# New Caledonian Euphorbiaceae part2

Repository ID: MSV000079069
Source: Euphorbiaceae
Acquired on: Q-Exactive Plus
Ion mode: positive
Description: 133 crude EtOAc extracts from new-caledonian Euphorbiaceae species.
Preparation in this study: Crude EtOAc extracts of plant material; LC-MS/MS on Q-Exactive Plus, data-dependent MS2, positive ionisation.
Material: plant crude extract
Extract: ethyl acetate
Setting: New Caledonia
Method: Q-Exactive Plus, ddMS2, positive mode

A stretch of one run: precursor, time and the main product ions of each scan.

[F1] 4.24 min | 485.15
81.0711 / 0.023
189.0911 / 0.029
192.9945 / 0.071
208.9906 / 0.034
297.9921 / 0.111
309.0208 / 0.032
313.0157 / 1.000
314.0176 / 0.125
335.0365 / 0.034
341.0104 / 0.110
350.0223 / 0.121
351.0299 / 0.024
352.0383 / 0.075
365.0455 / 0.043
382.0505 / 0.044
397.0733 / 0.075
398.0802 / 0.154
399.0851 / 0.026
413.1042 / 0.042
429.0985 / 0.028
445.1306 / 0.028
457.0950 / 0.031

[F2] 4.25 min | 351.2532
63.8929 / 0.328
67.0548 / 0.536
79.0547 / 0.537
81.0704 / 0.705
91.0547 / 0.368
93.0703 / 0.985
95.0858 / 0.658
105.0701 / 0.593
107.0858 / 0.837
109.1013 / 0.381
119.0857 / 0.718
121.1012 / 0.858
131.0855 / 0.353
133.1012 / 0.916
135.1169 / 1.000
145.1011 / 0.396
147.1167 / 0.990
149.1323 / 0.659
159.1166 / 0.369
161.1325 / 0.721
175.1480 / 0.368
259.2057 / 0.907

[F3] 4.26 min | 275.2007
63.9232 / 0.565
63.9270 / 0.466
67.0547 / 0.342
69.0704 / 0.317
79.0548 / 0.415
81.0704 / 0.440
91.0547 / 0.497
93.0703 / 0.692
95.0858 / 0.444
98.9755 / 0.319
105.0702 / 0.954
107.0859 / 0.492
119.0855 / 0.777
121.1012 / 0.351
131.0854 / 0.318
133.1012 / 1.000
145.1016 / 0.408
147.1165 / 0.841
158.9963 / 0.291
159.1165 / 0.317
173.1322 / 0.270
275.1999 / 0.917

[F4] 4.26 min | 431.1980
95.0859 / 0.016
119.0605 / 0.013
148.0576 / 0.013
195.0912 / 0.114
220.0868 / 1.000
221.0902 / 0.071
237.1128 / 0.168
313.1442 / 0.473
314.1476 / 0.068
321.8046 / 0.012
396.7442 / 0.011
431.1969 / 0.727

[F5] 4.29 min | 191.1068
56.9654 / 0.029
61.0112 / 0.058
105.0700 / 0.036
105.9634 / 0.091
107.0860 / 0.096
109.1014 / 0.046
111.0445 / 0.053
119.0018 / 0.029
121.0645 / 0.046
121.1013 / 0.051
131.0857 / 0.038
133.1010 / 0.046
135.0805 / 0.398
135.1168 / 0.038
145.1011 / 0.095
149.0957 / 0.037
163.0277 / 0.063
163.1115 / 0.203
173.0959 / 0.195
173.1328 / 0.033
176.0829 / 0.142
191.1066 / 1.000

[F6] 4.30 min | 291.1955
55.0549 / 0.328
57.0342 / 0.342
67.0548 / 0.382
79.0548 / 0.509
81.0704 / 0.910
83.0859 / 0.298
91.0545 / 0.382
93.0702 / 0.380
95.0860 / 0.360
97.1015 / 0.257
105.0705 / 0.320
107.0857 / 0.385
109.0651 / 0.612
117.0699 / 0.283
119.0856 / 0.670
121.1012 / 0.300
131.0855 / 0.355
135.0804 / 1.000
145.1013 / 0.466
147.0806 / 0.521
149.0964 / 0.260
273.1839 / 0.310

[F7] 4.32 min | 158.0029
55.9352 / 0.162
72.9377 / 0.029
74.9381 / 0.073
76.9336 / 0.038
78.9976 / 0.198
88.9689 / 0.027
90.9483 / 0.032
97.0080 / 0.272
102.0918 / 0.042
106.9923 / 1.000
107.9507 / 0.034
114.9718 / 0.021
115.9644 / 0.184
117.9350 / 0.023
117.9597 / 0.104
125.0027 / 0.877
128.9509 / 0.200
133.9746 / 0.028
135.9454 / 0.104
146.9613 / 0.047
153.9560 / 0.027
158.0029 / 0.021

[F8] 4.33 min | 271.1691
57.0340 / 0.055
58.0658 / 0.044
67.0548 / 0.060
79.0546 / 0.047
81.0705 / 0.067
93.0702 / 0.045
104.0710 / 0.081
107.0855 / 0.052
117.0700 / 0.060
119.0856 / 0.039
131.0856 / 0.042
135.0805 / 0.071
145.1013 / 0.042
159.0804 / 1.000
160.0840 / 0.070
173.0959 / 0.084
185.0962 / 0.116
197.0964 / 0.045
211.1122 / 0.064
215.1431 / 0.044
253.1593 / 0.044
271.1692 / 0.634

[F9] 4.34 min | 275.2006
55.0550 / 0.303
69.0704 / 0.274
79.0547 / 0.381
81.0704 / 0.597
88.0760 / 0.268
91.0546 / 0.456
93.0703 / 0.604
95.0858 / 0.370
98.9756 / 0.458
105.0701 / 0.829
107.0857 / 0.453
119.0856 / 0.784
121.1013 / 0.481
131.0015 / 0.285
131.0858 / 0.308
133.1012 / 1.000
145.1012 / 0.339
147.1167 / 0.728
149.0961 / 0.265
158.9963 / 0.468
159.1166 / 0.345
275.2003 / 0.845

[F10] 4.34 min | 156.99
53.9398 / 0.028
60.9868 / 0.015
61.0112 / 0.017
63.0026 / 0.017
72.9376 / 0.024
74.9380 / 0.290
78.9975 / 0.177
92.9484 / 0.098
97.0079 / 0.295
102.0914 / 0.023
106.9921 / 0.930
110.0714 / 0.029
113.9637 / 0.031
114.9655 / 0.020
115.9642 / 0.897
116.9725 / 0.015
125.0025 / 1.000
126.9553 / 0.039
130.0078 / 0.017
133.9503 / 0.020
133.9745 / 0.156
148.0183 / 0.017

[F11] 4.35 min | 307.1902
55.0551 / 0.226
57.0341 / 0.774
67.0548 / 0.323
69.0704 / 0.238
69.8961 / 0.225
79.0548 / 0.317
81.0704 / 1.000
83.0861 / 0.346
91.0550 / 0.209
93.0702 / 0.358
95.0858 / 0.373
97.1018 / 0.333
105.0701 / 0.228
107.0492 / 0.342
107.0858 / 0.397
109.1018 / 0.190
125.0967 / 0.278
131.0856 / 0.300
135.0806 / 0.338
145.1010 / 0.224
159.0804 / 0.282
289.1776 / 0.332

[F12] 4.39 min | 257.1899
93.0703 / 0.122
95.0859 / 0.103
105.0701 / 0.093
107.0858 / 0.122
109.1014 / 0.119
119.0857 / 0.144
121.1013 / 1.000
135.0805 / 0.173
143.0855 / 0.133
145.1012 / 0.140
157.1011 / 0.191
159.1166 / 0.146
171.1168 / 0.108
173.1324 / 0.232
183.1166 / 0.105
197.1324 / 0.103
199.1480 / 0.419
201.1274 / 0.092
213.1634 / 0.125
215.1791 / 0.101
239.1791 / 0.120
257.1898 / 0.518

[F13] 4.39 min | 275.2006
81.0703 / 0.255
93.0702 / 0.378
95.0859 / 0.596
105.0701 / 0.348
107.0857 / 0.453
119.0858 / 0.443
121.1012 / 0.517
131.0857 / 0.394
133.1012 / 0.643
135.0805 / 0.407
137.0960 / 0.353
145.1011 / 0.418
147.1167 / 0.323
157.1010 / 0.398
159.1167 / 0.576
171.1165 / 0.255
173.1324 / 1.000
175.1119 / 0.249
199.1481 / 0.298
201.1273 / 0.210
257.1899 / 0.290
275.2002 / 0.497

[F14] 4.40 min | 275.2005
71.0497 / 0.263
81.0703 / 0.266
93.0703 / 0.542
95.0859 / 0.648
105.0701 / 0.303
107.0858 / 0.514
111.0807 / 0.258
119.0856 / 0.476
121.1013 / 0.541
131.0856 / 0.395
133.1012 / 0.529
135.0804 / 0.436
137.0960 / 0.358
145.1012 / 0.384
147.1168 / 0.264
157.1010 / 0.389
159.1168 / 0.568
173.1324 / 1.000
174.1366 / 0.349
199.1480 / 0.252
235.1691 / 0.967
275.1998 / 0.328

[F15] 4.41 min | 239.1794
69.0705 / 0.095
81.0704 / 0.116
93.0701 / 0.077
95.0859 / 0.127
105.0701 / 0.115
107.0858 / 0.078
119.0857 / 0.228
133.1012 / 0.186
145.1012 / 0.104
155.0854 / 0.088
157.1011 / 0.123
159.1169 / 0.075
169.1010 / 0.371
171.1169 / 0.102
183.1168 / 0.633
184.1203 / 0.079
196.1243 / 0.076
197.1324 / 0.619
210.1404 / 0.115
211.1484 / 0.135
224.1556 / 0.158
239.1791 / 1.000

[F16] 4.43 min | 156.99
53.9398 / 0.030
61.0114 / 0.015
63.0027 / 0.018
72.9376 / 0.033
73.9381 / 0.014
74.9381 / 0.293
78.9975 / 0.183
92.9484 / 0.095
97.0079 / 0.300
102.0917 / 0.027
106.9922 / 0.965
110.0717 / 0.027
113.9639 / 0.025
114.9667 / 0.021
115.9642 / 0.988
116.9719 / 0.014
125.0026 / 1.000
126.9555 / 0.041
130.0079 / 0.022
133.9501 / 0.021
133.9746 / 0.166
142.0777 / 0.034

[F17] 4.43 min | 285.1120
81.0704 / 0.046
91.0545 / 0.018
93.0703 / 0.075
107.0856 / 0.011
116.9717 / 0.019
189.0547 / 0.017
190.0256 / 0.030
193.0494 / 0.083
205.0494 / 1.000
206.0526 / 0.069
215.0700 / 0.017
219.0656 / 0.053
229.0494 / 0.339
230.0533 / 0.025
233.8995 / 0.040
238.8786 / 0.010
240.2314 / 0.035
243.0649 / 0.059
270.0882 / 0.024
285.1118 / 0.617

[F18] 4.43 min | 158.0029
55.9351 / 0.159
72.9377 / 0.027
74.9380 / 0.071
76.9335 / 0.038
78.9975 / 0.208
88.9688 / 0.027
90.9481 / 0.037
92.9484 / 0.022
97.0079 / 0.287
102.0917 / 0.041
106.9921 / 1.000
107.9506 / 0.035
114.9716 / 0.023
115.9642 / 0.188
117.9596 / 0.121
125.0025 / 0.910
128.9507 / 0.198
130.0077 / 0.022
133.9745 / 0.028
135.9453 / 0.105
146.9612 / 0.053
153.9558 / 0.029

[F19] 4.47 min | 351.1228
81.0705 / 0.087
95.0858 / 0.113
135.0441 / 0.807
136.0528 / 0.111
151.0752 / 0.277
160.0517 / 0.194
161.0598 / 0.132
163.0386 / 0.148
163.0748 / 0.106
185.0596 / 0.107
191.0702 / 0.444
289.0858 / 0.085
292.1092 / 0.090
302.0939 / 0.236
303.1005 / 0.094
305.0810 / 0.133
318.0894 / 0.149
319.0956 / 0.207
320.1040 / 1.000
321.1084 / 0.124
333.1118 / 0.177
351.1225 / 0.101

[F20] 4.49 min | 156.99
53.9398 / 0.019
60.9871 / 0.013
63.0026 / 0.018
72.9377 / 0.028
74.9381 / 0.296
78.9975 / 0.173
92.9485 / 0.087
97.0079 / 0.300
102.0915 / 0.025
106.9922 / 0.935
110.0716 / 0.023
113.9639 / 0.035
114.9654 / 0.024
115.9642 / 0.947
116.9721 / 0.014
125.0026 / 1.000
126.9556 / 0.036
130.0083 / 0.022
133.9501 / 0.019
133.9746 / 0.151
142.0776 / 0.019
148.0183 / 0.016

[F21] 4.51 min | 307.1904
55.0549 / 0.219
57.0342 / 0.241
67.0547 / 0.214
69.0704 / 0.137
79.0547 / 0.203
81.0704 / 0.373
83.0496 / 0.754
91.0545 / 0.169
93.0702 / 0.239
95.0859 / 0.285
105.0699 / 0.166
107.0495 / 0.271
107.0858 / 0.245
109.0648 / 0.187
109.1016 / 0.133
111.0442 / 1.000
119.0854 / 0.172
131.0853 / 0.148
133.1010 / 0.156
135.0804 / 0.272
147.0805 / 0.139
161.0958 / 0.156

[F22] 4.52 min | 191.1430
69.0703 / 0.064
93.0702 / 0.096
95.0858 / 0.063
105.0701 / 0.206
105.9632 / 0.135
107.0857 / 0.166
119.0857 / 0.051
121.1011 / 0.142
131.0855 / 0.267
133.1011 / 1.000
134.1042 / 0.056
135.0804 / 0.156
135.1165 / 0.078
145.1010 / 0.106
147.1167 / 0.133
149.0959 / 0.068
149.1323 / 0.296
150.9509 / 0.060
158.1089 / 0.054
163.0278 / 0.073
173.1323 / 0.331
191.1427 / 0.232

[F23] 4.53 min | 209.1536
69.0705 / 0.179
85.0652 / 0.380
93.0702 / 0.294
95.0858 / 0.171
105.0698 / 0.172
107.0856 / 0.502
109.0649 / 0.347
109.1014 / 0.468
117.9594 / 0.438
121.1014 / 0.243
131.0856 / 0.230
133.1010 / 1.000
149.1324 / 0.401
151.1116 / 0.858
173.1323 / 0.414
178.0984 / 0.289
181.0856 / 0.189
186.9266 / 0.213
191.1427 / 0.266
194.0936 / 0.380
203.9381 / 0.397
209.1527 / 0.283

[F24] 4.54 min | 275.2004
55.0548 / 0.214
67.0547 / 0.255
69.0703 / 0.208
79.0546 / 0.251
81.0703 / 0.407
83.0860 / 0.193
91.0546 / 0.494
93.0703 / 0.382
95.0859 / 0.393
105.0700 / 0.796
107.0858 / 0.379
119.0856 / 0.747
121.1015 / 0.297
131.0854 / 0.277
133.1011 / 1.000
135.1168 / 0.184
145.1013 / 0.339
147.1165 / 0.695
149.0958 / 0.193
159.1165 / 0.360
257.1889 / 0.215
275.2000 / 0.992

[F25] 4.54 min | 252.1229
95.0860 / 0.010
140.0340 / 0.356
141.0376 / 0.018
168.0289 / 0.144
182.0810 / 0.886
183.0845 / 0.061
210.0758 / 1.000
211.0794 / 0.071

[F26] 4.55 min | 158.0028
55.9351 / 0.153
72.9377 / 0.024
74.9380 / 0.082
76.9335 / 0.038
78.9975 / 0.187
88.9689 / 0.025
90.9481 / 0.034
92.9485 / 0.023
97.0079 / 0.292
102.0916 / 0.042
106.9922 / 1.000
107.9507 / 0.029
115.9642 / 0.207
117.9596 / 0.132
125.0025 / 0.946
128.9508 / 0.180
130.0078 / 0.022
133.9746 / 0.032
135.9453 / 0.087
146.9612 / 0.054
153.9557 / 0.031
158.0027 / 0.022

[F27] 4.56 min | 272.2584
57.0705 / 0.160
58.0658 / 0.293
69.0703 / 0.014
71.0861 / 0.082
82.9002 / 0.008
85.1016 / 0.024
93.0702 / 0.017
95.0858 / 0.023
100.0759 / 0.304
104.0708 / 0.479
107.0854 / 0.013
109.1015 / 0.040
109.9244 / 0.009
133.1013 / 0.012
135.0805 / 0.019
157.1013 / 0.009
171.1167 / 0.011
173.1314 / 0.011
218.8693 / 0.013
237.1652 / 0.021
254.2472 / 0.021
272.2579 / 1.000

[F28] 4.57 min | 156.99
53.9397 / 0.020
63.0027 / 0.018
64.9517 / 0.012
72.9377 / 0.028
73.9380 / 0.013
74.9380 / 0.299
78.9975 / 0.163
92.9484 / 0.096
95.0494 / 0.014
97.0079 / 0.279
102.0916 / 0.022
106.9921 / 0.891
110.0715 / 0.026
113.9638 / 0.024
114.9654 / 0.021
115.9642 / 1.000
116.0054 / 0.012
125.0025 / 0.948
126.9554 / 0.027
130.0078 / 0.025
133.9502 / 0.014
133.9745 / 0.155

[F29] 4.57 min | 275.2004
55.0549 / 0.262
67.0548 / 0.242
69.0705 / 0.250
79.0546 / 0.268
81.0703 / 0.435
83.0860 / 0.176
91.0546 / 0.433
93.0702 / 0.417
95.0858 / 0.311
105.0701 / 0.770
107.0857 / 0.443
109.1015 / 0.215
119.0855 / 0.625
121.1011 / 0.245
131.0855 / 0.215
133.1011 / 1.000
134.1045 / 0.212
135.1166 / 0.221
145.1011 / 0.290
147.1167 / 0.567
159.1163 / 0.171
275.2001 / 0.488

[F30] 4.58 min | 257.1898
81.0704 / 0.162
95.0857 / 0.148
107.0859 / 0.198
109.1015 / 0.170
119.0856 / 0.173
121.1012 / 1.000
131.0854 / 0.393
133.1012 / 0.174
135.0804 / 0.193
143.0853 / 0.311
145.1010 / 0.735
157.1010 / 0.344
159.1166 / 0.417
169.1009 / 0.149
171.1166 / 0.341
173.1323 / 0.271
183.1166 / 0.234
197.1324 / 0.236
199.1479 / 0.437
213.1633 / 0.149
239.1793 / 0.244
257.1896 / 0.644

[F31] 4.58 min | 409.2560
74.9238 / 0.022
81.0701 / 0.057
91.0543 / 0.033
93.0704 / 0.030
95.0859 / 0.041
109.1012 / 0.042
131.0868 / 0.027
133.1001 / 0.024
135.1159 / 0.025
142.0007 / 0.022
145.1017 / 0.024
171.1378 / 0.057
197.7694 / 0.025
269.1356 / 0.050
285.7401 / 0.023
409.2554 / 1.000

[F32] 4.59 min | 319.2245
57.0706 / 0.020
89.0597 / 0.053
93.0700 / 0.022
95.0861 / 0.019
99.0539 / 0.017
107.0855 / 0.018
109.1012 / 0.028
157.1021 / 0.020
159.1174 / 0.017
163.1119 / 0.015
259.2042 / 0.018
305.7737 / 0.018
319.2238 / 1.000

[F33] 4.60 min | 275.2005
55.0550 / 0.174
67.0548 / 0.211
69.0705 / 0.188
79.0547 / 0.193
81.0703 / 0.336
91.0545 / 0.438
93.0702 / 0.333
95.0859 / 0.248
105.0701 / 0.804
107.0857 / 0.214
109.1014 / 0.157
119.0857 / 0.674
121.1013 / 0.174
131.0857 / 0.201
133.1011 / 1.000
145.1010 / 0.268
147.1167 / 0.686
149.0961 / 0.146
159.1166 / 0.292
161.1321 / 0.193
173.1320 / 0.144
275.2003 / 0.837

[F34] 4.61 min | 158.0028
55.9351 / 0.149
72.9376 / 0.022
74.9380 / 0.088
76.9335 / 0.042
78.9975 / 0.192
88.9688 / 0.023
90.9480 / 0.034
92.9484 / 0.031
97.0079 / 0.303
102.0916 / 0.042
106.9921 / 1.000
107.9507 / 0.029
115.9642 / 0.224
117.9596 / 0.134
125.0025 / 0.986
128.9507 / 0.174
133.9745 / 0.035
135.9452 / 0.090
135.9697 / 0.023
146.9610 / 0.047
153.9557 / 0.027
158.0028 / 0.020

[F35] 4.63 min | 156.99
53.9398 / 0.023
60.9871 / 0.014
63.0027 / 0.015
72.9376 / 0.024
74.9380 / 0.300
78.9975 / 0.180
92.9484 / 0.089
97.0079 / 0.300
102.0917 / 0.027
106.9922 / 0.940
110.0715 / 0.028
113.9640 / 0.024
114.9661 / 0.019
115.9642 / 1.000
116.9726 / 0.017
125.0025 / 0.985
126.9552 / 0.028
130.0080 / 0.024
133.9502 / 0.017
133.9746 / 0.163
142.0777 / 0.015
148.0182 / 0.018

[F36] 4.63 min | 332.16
117.0700 / 0.014
185.0833 / 0.005
202.0861 / 0.018
213.0781 / 0.006
228.1015 / 0.038
240.1014 / 0.042
241.1083 / 0.016
285.8525 / 0.016
289.1089 / 0.100
290.1144 / 0.013
300.1367 / 0.006
302.1174 / 0.026
303.1245 / 0.010
316.1317 / 0.042
317.1403 / 0.085
318.1440 / 0.014
332.1638 / 1.000

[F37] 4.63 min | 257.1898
67.0549 / 0.316
81.0705 / 0.294
95.0858 / 0.312
107.0860 / 0.242
117.0702 / 0.350
119.0854 / 0.234
121.1013 / 0.519
129.0701 / 0.248
131.0855 / 0.674
143.0854 / 0.337
145.1012 / 0.860
157.1008 / 0.488
159.1168 / 0.875
169.1012 / 0.323
171.1163 / 0.450
173.1323 / 0.629
183.1168 / 0.493
185.1323 / 0.574
197.1329 / 0.382
199.1488 / 0.299
239.1787 / 0.477
257.1897 / 1.000

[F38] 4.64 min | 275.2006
55.0549 / 0.240
67.0548 / 0.401
69.0705 / 0.252
79.0547 / 0.308
81.0704 / 0.633
91.0546 / 0.503
93.0703 / 0.381
95.0859 / 0.483
105.0702 / 0.847
107.0857 / 0.337
109.1015 / 0.269
119.0856 / 0.936
121.1013 / 0.260
131.0855 / 0.261
133.1012 / 1.000
145.1011 / 0.281
147.1167 / 0.763
148.1199 / 0.226
149.0961 / 0.205
159.1166 / 0.324
161.1325 / 0.222
275.2002 / 0.726

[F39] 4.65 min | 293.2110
55.0550 / 0.194
67.0549 / 0.392
69.0705 / 0.279
79.0548 / 0.261
81.0704 / 1.000
83.0860 / 0.203
91.0546 / 0.239
93.0703 / 0.333
95.0495 / 0.260
95.0859 / 0.414
105.0701 / 0.310
107.0858 / 0.321
109.0651 / 0.393
109.1014 / 0.248
119.0857 / 0.347
121.1014 / 0.247
123.0806 / 0.200
133.1012 / 0.304
145.1013 / 0.144
147.1167 / 0.228
149.0960 / 0.155
275.2006 / 0.194

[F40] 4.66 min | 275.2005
55.0550 / 0.211
67.0549 / 0.303
69.0705 / 0.272
79.0547 / 0.235
81.0704 / 0.477
91.0547 / 0.457
93.0703 / 0.360
95.0859 / 0.376
105.0702 / 0.806
107.0859 / 0.346
119.0857 / 0.824
121.1014 / 0.238
131.0858 / 0.192
133.1012 / 1.000
135.1168 / 0.164
145.1011 / 0.333
147.1169 / 0.734
149.0958 / 0.218
159.1168 / 0.275
161.1326 / 0.250
173.1328 / 0.207
275.2003 / 0.859

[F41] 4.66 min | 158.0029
55.9351 / 0.142
72.9377 / 0.023
74.9381 / 0.093
76.9335 / 0.048
78.9976 / 0.195
88.9689 / 0.023
90.9481 / 0.031
97.0080 / 0.308
102.0917 / 0.045
106.9923 / 1.000
107.9508 / 0.028
114.9718 / 0.024
115.9643 / 0.236
117.9597 / 0.134
125.0027 / 0.991
128.9509 / 0.195
130.0081 / 0.026
133.9747 / 0.035
135.9453 / 0.090
135.9698 / 0.022
146.9613 / 0.048
153.9560 / 0.031

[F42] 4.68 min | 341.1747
105.0701 / 0.054
121.0649 / 0.116
131.0491 / 0.096
133.0648 / 0.618
136.0516 / 0.093
137.0596 / 1.000
138.0628 / 0.047
145.0648 / 0.044
146.0728 / 0.065
147.0803 / 0.164
150.0673 / 0.054
151.0753 / 0.928
152.0784 / 0.048
162.0676 / 0.048
163.0752 / 0.199
165.0909 / 0.189
177.0909 / 0.764
178.0947 / 0.044
189.0907 / 0.093
191.1066 / 0.057
278.1293 / 0.044
326.1511 / 0.201

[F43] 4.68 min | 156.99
53.9397 / 0.021
63.0027 / 0.014
64.0697 / 0.025
72.9377 / 0.020
74.9381 / 0.285
78.9975 / 0.135
92.9485 / 0.093
97.0080 / 0.248
102.0918 / 0.018
106.9922 / 0.758
110.0715 / 0.024
113.9639 / 0.021
114.9653 / 0.020
115.9643 / 1.000
116.9727 / 0.018
125.0026 / 0.795
126.9555 / 0.027
130.0079 / 0.020
133.9512 / 0.013
133.9746 / 0.163
142.0775 / 0.019
148.0186 / 0.017

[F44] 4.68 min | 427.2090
70.9174 / 0.017
71.0323 / 0.017
137.8600 / 0.018
139.0732 / 0.120
159.0415 / 1.000
160.0455 / 0.161
174.0653 / 0.029
229.0737 / 0.034
246.8846 / 0.020
251.0936 / 0.019
259.1299 / 0.041
260.1343 / 0.028
269.1054 / 0.040
271.1135 / 0.019
427.2075 / 0.113

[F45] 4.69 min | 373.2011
105.0700 / 0.027
121.0648 / 0.132
131.0493 / 0.067
133.0648 / 0.263
136.0515 / 0.060
137.0597 / 1.000
147.0803 / 0.063
151.0753 / 0.790
152.0828 / 0.072
157.0647 / 0.027
163.0752 / 0.073
165.0910 / 0.104
175.0752 / 0.079
176.0828 / 0.030
177.0909 / 0.343
188.0833 / 0.061
189.0910 / 0.252
190.0942 / 0.060
203.1067 / 0.161
204.1105 / 0.056
294.9564 / 0.107
326.1497 / 0.059

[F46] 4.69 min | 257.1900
67.0550 / 0.354
81.0703 / 0.335
95.0859 / 0.248
117.0699 / 0.276
119.0863 / 0.279
121.1014 / 0.767
131.0856 / 0.709
133.1008 / 0.365
143.0854 / 0.468
145.1011 / 1.000
157.1009 / 0.622
159.1167 / 0.836
169.1010 / 0.297
171.1166 / 0.800
173.1323 / 0.705
183.1167 / 0.509
197.1326 / 0.381
199.1478 / 0.594
206.9168 / 0.284
234.9512 / 0.235
239.1791 / 0.451
257.1899 / 0.934

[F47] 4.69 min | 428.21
64.0726 / 0.502
88.8839 / 0.039
93.0699 / 0.033
95.0859 / 0.037
109.1014 / 0.043
121.1016 / 0.048
139.0730 / 0.220
140.0760 / 0.038
159.0417 / 1.000
160.0448 / 0.360
191.8116 / 0.040
229.0757 / 0.046
259.1301 / 0.052
260.1320 / 0.038
269.1057 / 0.062
383.0316 / 0.032
406.8861 / 0.034
428.2104 / 0.205

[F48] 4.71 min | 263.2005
55.0550 / 0.129
67.0549 / 0.083
69.0704 / 0.139
81.0703 / 0.432
83.0859 / 0.103
93.0702 / 0.397
95.0859 / 0.245
97.1015 / 0.079
101.0600 / 0.111
107.0859 / 0.455
109.1013 / 0.170
119.0856 / 0.105
121.1013 / 0.531
123.1167 / 0.114
133.1011 / 0.133
135.1169 / 0.360
147.1166 / 0.166
149.1324 / 1.000
151.0751 / 0.136
163.1478 / 0.092
203.1791 / 0.083
263.2000 / 0.103

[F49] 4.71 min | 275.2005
55.0550 / 0.170
67.0549 / 0.231
69.0705 / 0.205
79.0547 / 0.224
81.0704 / 0.385
91.0546 / 0.446
93.0703 / 0.343
95.0859 / 0.338
105.0702 / 0.683
107.0858 / 0.268
109.1014 / 0.142
117.0700 / 0.134
119.0857 / 0.656
121.1013 / 0.197
131.0856 / 0.228
133.1012 / 1.000
145.1011 / 0.233
147.1167 / 0.597
149.0962 / 0.139
159.1167 / 0.187
161.1324 / 0.156
275.2003 / 0.644

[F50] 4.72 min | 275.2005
55.0550 / 0.232
67.0549 / 0.411
69.0705 / 0.203
79.0547 / 0.274
81.0704 / 0.604
91.0546 / 0.434
93.0703 / 0.399
95.0859 / 0.422
105.0702 / 0.760
107.0858 / 0.362
109.1013 / 0.196
119.0857 / 0.730
121.1013 / 0.289
131.0857 / 0.244
133.1012 / 1.000
134.1046 / 0.229
135.1167 / 0.169
145.1012 / 0.228
147.1168 / 0.535
149.0961 / 0.166
159.1167 / 0.197
275.2002 / 0.474

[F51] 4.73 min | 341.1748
105.0700 / 0.051
121.0651 / 0.121
131.0493 / 0.104
133.0648 / 0.538
136.0519 / 0.105
137.0597 / 1.000
138.0633 / 0.038
145.0647 / 0.046
146.0727 / 0.062
147.0802 / 0.169
150.0675 / 0.059
151.0753 / 0.926
162.0673 / 0.049
163.0752 / 0.206
165.0910 / 0.180
177.0910 / 0.738
178.0943 / 0.048
189.0906 / 0.087
201.0909 / 0.042
203.1065 / 0.044
278.1299 / 0.043
326.1505 / 0.168

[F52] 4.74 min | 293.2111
55.0550 / 0.234
64.0710 / 0.296
67.0548 / 0.397
69.0704 / 0.233
79.0548 / 0.244
81.0704 / 1.000
83.0862 / 0.212
91.0547 / 0.205
93.0702 / 0.383
95.0859 / 0.411
105.0701 / 0.320
107.0859 / 0.421
109.0651 / 0.326
109.1015 / 0.331
119.0857 / 0.363
121.1016 / 0.212
123.0806 / 0.196
133.1012 / 0.351
137.0961 / 0.198
145.1013 / 0.199
147.1166 / 0.218
275.1996 / 0.301

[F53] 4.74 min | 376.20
57.0706 / 0.272
58.0738 / 0.022
107.0862 / 0.014
127.0213 / 0.034
155.0162 / 0.097
195.0836 / 0.019
211.0785 / 0.370
212.0818 / 0.100
302.1338 / 0.047
303.1364 / 0.026
319.1359 / 0.145
320.1385 / 0.070
343.1725 / 0.161
344.1753 / 0.081
358.1959 / 1.000
359.1989 / 0.596
360.1952 / 0.072
376.2018 / 0.771

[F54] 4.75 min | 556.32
56.9296 / 0.021
81.0701 / 0.029
185.0418 / 0.030
235.8421 / 0.027
360.0410 / 0.022
393.2589 / 0.090
537.2994 / 0.039
538.3045 / 0.030
556.3162 / 1.000

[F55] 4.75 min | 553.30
163.9067 / 0.005
259.0775 / 0.016
391.2450 / 0.160
392.2491 / 0.011
553.2978 / 1.000

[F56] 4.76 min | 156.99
53.9398 / 0.017
60.9869 / 0.014
63.0027 / 0.016
72.9377 / 0.021
74.9380 / 0.312
78.9975 / 0.147
92.9485 / 0.092
97.0079 / 0.241
102.0915 / 0.017
106.9922 / 0.775
110.0715 / 0.021
113.9640 / 0.021
114.9658 / 0.015
115.9642 / 1.000
116.9730 / 0.014
125.0025 / 0.767
126.9553 / 0.023
130.0078 / 0.016
133.9501 / 0.013
133.9746 / 0.146
142.0779 / 0.013
148.0184 / 0.016

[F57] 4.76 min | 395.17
57.0705 / 0.015
69.0703 / 0.011
81.0701 / 0.018
85.0652 / 0.032
95.0859 / 0.016
96.0811 / 0.014
98.0967 / 1.000
99.1003 / 0.033
107.0857 / 0.013
133.1015 / 0.010
182.1537 / 0.154
214.0293 / 0.010
294.0899 / 0.029
311.1166 / 0.449
312.1198 / 0.046
329.1965 / 0.010

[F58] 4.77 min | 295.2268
55.0548 / 0.235
57.0705 / 0.820
67.0547 / 0.373
71.0861 / 0.290
81.0704 / 0.436
83.0860 / 0.321
85.0288 / 1.000
93.0703 / 0.375
95.0856 / 0.402
101.0236 / 0.869
107.0857 / 0.399
109.1011 / 0.226
119.0856 / 0.229
121.1009 / 0.375
127.1117 / 0.317
133.1011 / 0.457
139.1118 / 0.461
151.1118 / 0.274
175.1111 / 0.604
193.1223 / 0.572
221.1169 / 0.683
234.9877 / 0.380

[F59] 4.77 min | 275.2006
55.0548 / 0.170
67.0547 / 0.252
69.0703 / 0.183
81.0703 / 0.348
91.0546 / 0.368
93.0703 / 0.374
95.0858 / 0.356
105.0701 / 0.711
107.0857 / 0.355
119.0855 / 0.711
121.1012 / 0.289
131.0852 / 0.170
133.1011 / 1.000
135.1166 / 0.180
145.1010 / 0.290
147.1166 / 0.692
159.1164 / 0.346
161.1322 / 0.205
173.1323 / 0.397
229.1948 / 0.627
257.1887 / 0.177
275.1998 / 0.807

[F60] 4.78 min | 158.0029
55.9351 / 0.113
72.9377 / 0.022
74.9381 / 0.094
76.9335 / 0.047
78.9975 / 0.176
90.9481 / 0.028
92.9485 / 0.026
97.0079 / 0.295
102.0916 / 0.038
106.9922 / 0.914
107.9506 / 0.025
115.9642 / 0.245
117.9596 / 0.134
125.0025 / 1.000
128.9507 / 0.151
130.0079 / 0.023
133.9746 / 0.041
135.9453 / 0.072
135.9697 / 0.026
146.9612 / 0.044
148.0181 / 0.021
153.9557 / 0.026
